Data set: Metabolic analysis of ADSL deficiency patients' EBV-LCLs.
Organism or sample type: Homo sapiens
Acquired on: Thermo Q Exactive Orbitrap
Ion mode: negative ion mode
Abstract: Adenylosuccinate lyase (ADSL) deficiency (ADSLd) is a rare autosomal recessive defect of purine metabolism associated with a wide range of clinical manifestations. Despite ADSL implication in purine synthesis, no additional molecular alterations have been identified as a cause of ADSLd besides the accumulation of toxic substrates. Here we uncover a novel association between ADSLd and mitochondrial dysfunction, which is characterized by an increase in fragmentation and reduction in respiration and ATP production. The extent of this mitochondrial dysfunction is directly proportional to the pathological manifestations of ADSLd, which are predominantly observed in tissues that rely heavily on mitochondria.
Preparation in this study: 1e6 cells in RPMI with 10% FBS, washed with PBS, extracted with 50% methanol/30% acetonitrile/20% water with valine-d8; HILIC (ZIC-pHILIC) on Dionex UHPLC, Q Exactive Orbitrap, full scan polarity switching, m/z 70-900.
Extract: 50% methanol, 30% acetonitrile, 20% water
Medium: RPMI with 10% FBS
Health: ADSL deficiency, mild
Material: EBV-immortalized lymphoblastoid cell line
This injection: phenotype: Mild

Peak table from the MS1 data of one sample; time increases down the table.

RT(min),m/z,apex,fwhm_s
3.93,127.996,7.6e4,25
3.93,430.085,4.8e4,10
3.95,115.004,4.5e5,47
3.95,323.024,1.4e5,28
3.95,227.961,1.3e5,24
3.95,128.047,1.1e5,8
3.95,130.042,9.0e4,28
3.95,401.939,7.9e4,26
3.95,428.989,5.7e4,18
3.95,230.986,5.5e4,8
3.97,279.060,6.0e5,25
3.97,128.040,4.7e5,30
3.97,114.902,7.9e4,91
3.97,317.079,6.5e4,26
3.99,129.032,2.5e5,6
3.99,295.974,1.9e5,34
3.99,128.044,1.3e5,21
3.99,82.030,7.1e4,80
4.02,123.902,7.1e5,13
4.02,257.078,2.0e5,24
4.02,140.986,1.6e5,25
4.02,363.017,8.0e4,24
4.02,100.004,8.0e4,30
4.02,219.141,6.1e4,15
4.04,349.126,8.0e4,20
4.04,135.971,7.5e4,10
4.06,379.978,1.4e5,25
4.08,190.010,4.9e5,33
4.08,129.032,2.7e5,11
4.08,128.022,2.0e5,5
4.08,128.017,1.7e5,4
4.08,110.000,1.3e5,240
4.08,128.055,9.6e4,10
4.08,303.998,9.2e4,20
4.08,181.062,5.1e4,11
4.10,128.050,2.9e5,14
4.12,105.936,5.5e5,110
4.12,125.900,2.6e5,16
4.12,155.010,2.0e5,28
4.12,128.029,2.0e5,29
4.12,128.043,1.5e5,29
4.12,94.993,6.1e4,33
4.12,346.995,5.1e4,21
4.14,128.041,4.4e5,14
4.14,107.934,2.1e5,127
4.14,224.023,8.6e4,25
4.14,226.083,7.3e4,12
4.14,151.021,7.1e4,33
4.14,166.023,5.0e4,18
4.16,128.053,1.7e5,15
4.16,211.061,5.4e4,30
4.18,308.099,7.2e4,20
4.20,115.040,4.7e5,14
4.20,176.056,1.1e5,26
4.20,207.830,6.7e4,20
4.20,141.011,5.3e4,14
4.22,73.030,5.2e5,167
4.22,297.071,1.8e5,16
4.22,209.082,5.5e4,14
4.22,280.983,5.4e4,21
4.24,307.167,1.0e5,57
4.24,219.209,5.7e4,15
4.24,201.113,5.5e4,13
4.24,255.124,5.1e4,9
4.27,281.112,9.7e4,14
4.27,241.108,5.5e4,41
4.29,187.072,4.2e5,30
4.29,176.817,2.7e5,109
4.29,130.082,6.1e4,13
4.29,258.782,5.4e4,8
4.31,129.092,7.1e5,8
4.31,74.025,2.5e5,15
4.31,219.187,1.3e5,255
4.31,221.150,9.1e4,140
4.31,146.064,5.9e4,13
4.31,172.024,5.2e4,23
4.33,219.165,1.2e5,121
4.33,130.092,7.1e4,6
4.33,146.054,4.8e4,28
4.35,320.011,2.7e5,30
4.35,273.993,6.7e4,18
4.35,290.988,6.0e4,35
4.35,132.092,5.2e4,13
4.35,386.183,4.9e4,10
4.37,125.900,2.3e5,9
4.37,126.020,1.7e5,30
4.37,132.868,1.7e5,96
4.37,118.005,6.8e4,137
4.37,348.092,5.1e4,14
4.39,124.991,2.8e5,28
4.39,144.030,2.5e5,30
4.39,204.088,6.5e4,10
4.39,225.077,6.3e4,39
4.41,85.030,4.8e5,81
4.41,104.035,1.8e5,30
4.41,165.077,1.3e5,15
4.41,202.109,7.5e4,20
4.41,160.098,7.4e4,18
4.41,171.031,6.7e4,139
4.41,219.161,5.5e4,22
4.41,173.057,5.5e4,10
4.44,231.024,2.4e5,30
4.44,146.040,1.2e5,25
4.44,169.051,5.8e4,30
4.44,264.109,5.8e4,15
4.46,98.025,6.3e5,133
4.46,115.040,4.8e5,56
4.46,168.028,1.9e5,33
4.46,208.020,7.6e4,24
4.46,158.119,6.1e4,15
4.46,230.028,5.4e4,15
4.46,146.065,4.9e4,13
4.46,820.573,4.8e4,29
4.48,146.052,1.2e5,30
4.48,170.102,9.5e4,124
4.48,160.062,9.4e4,28
4.48,139.976,7.3e4,87
4.50,180.813,2.0e5,109
4.50,177.040,6.0e4,16
4.52,178.815,4.0e5,113
4.52,146.051,8.5e4,27
4.52,177.034,6.5e4,44
4.52,315.082,6.3e4,16
4.54,189.040,2.8e5,30
4.54,176.002,1.2e5,25
4.54,147.043,7.3e4,25
4.56,192.034,1.0e5,29
4.56,136.863,5.0e4,32
4.58,129.056,4.7e5,34
4.58,183.066,5.8e4,73
4.58,239.093,5.6e4,41
4.58,343.064,5.1e4,32
4.60,129.092,7.0e5,8
4.60,116.072,4.0e5,22
4.60,134.865,1.1e5,40
4.60,118.051,5.9e4,39
4.60,149.046,5.5e4,34
4.63,178.072,3.8e5,20
4.63,76.970,3.3e5,82
4.63,125.900,2.2e5,25
4.63,114.936,1.3e5,9
4.63,297.135,5.1e4,53
4.65,130.082,8.3e4,14
4.67,211.098,6.6e4,25
4.71,304.053,2.3e5,35
4.71,283.164,8.5e4,13
4.71,411.090,4.9e4,32
4.73,129.092,6.8e5,13
4.73,214.071,9.2e4,53
4.73,170.080,9.1e4,18
4.73,130.083,6.0e4,14
4.75,267.074,2.3e5,19
4.75,121.041,6.6e4,47
4.75,167.035,5.6e4,34
4.75,230.986,5.3e4,52
4.77,170.997,6.5e5,137
4.77,85.030,4.1e5,18
4.77,125.900,2.0e5,15
4.77,204.913,6.8e4,35
4.79,71.014,1.2e5,215
4.81,176.056,9.0e4,16
4.81,185.046,6.4e4,121
4.84,76.970,3.1e5,11
4.84,203.067,2.5e5,29
4.84,199.007,9.6e4,127
4.84,94.978,5.1e4,9
4.88,129.056,4.7e5,121
4.88,188.036,1.1e5,21
4.88,186.077,5.4e4,79
4.88,283.155,5.2e4,58
4.88,99.082,4.8e4,34
4.90,150.040,6.3e4,19
4.92,322.009,1.5e5,19
4.92,83.036,7.2e4,103
4.92,244.171,5.3e4,35
4.94,113.036,1.4e5,35
4.96,232.026,6.6e4,19
4.98,121.051,2.6e5,19
5.00,129.092,6.9e5,6
5.00,116.929,4.4e5,6
5.00,143.916,6.5e4,87
5.02,125.900,1.9e5,11
5.05,174.955,2.0e5,103
5.05,137.036,1.4e5,39
5.07,85.030,4.3e5,19
5.07,157.025,2.3e5,25
5.09,78.919,2.6e5,81
5.09,94.993,5.2e4,21
5.11,128.072,8.5e4,99
5.11,207.830,5.3e4,42
5.13,129.092,7.1e5,10
5.13,125.900,2.2e5,11
5.13,206.950,1.4e5,120
5.13,219.144,5.9e4,47
5.15,95.980,4.3e5,67
5.17,134.973,6.6e4,113
5.17,84.991,6.0e4,68
5.17,371.066,5.8e4,49
5.19,120.046,6.2e4,110
5.21,116.929,4.7e5,19
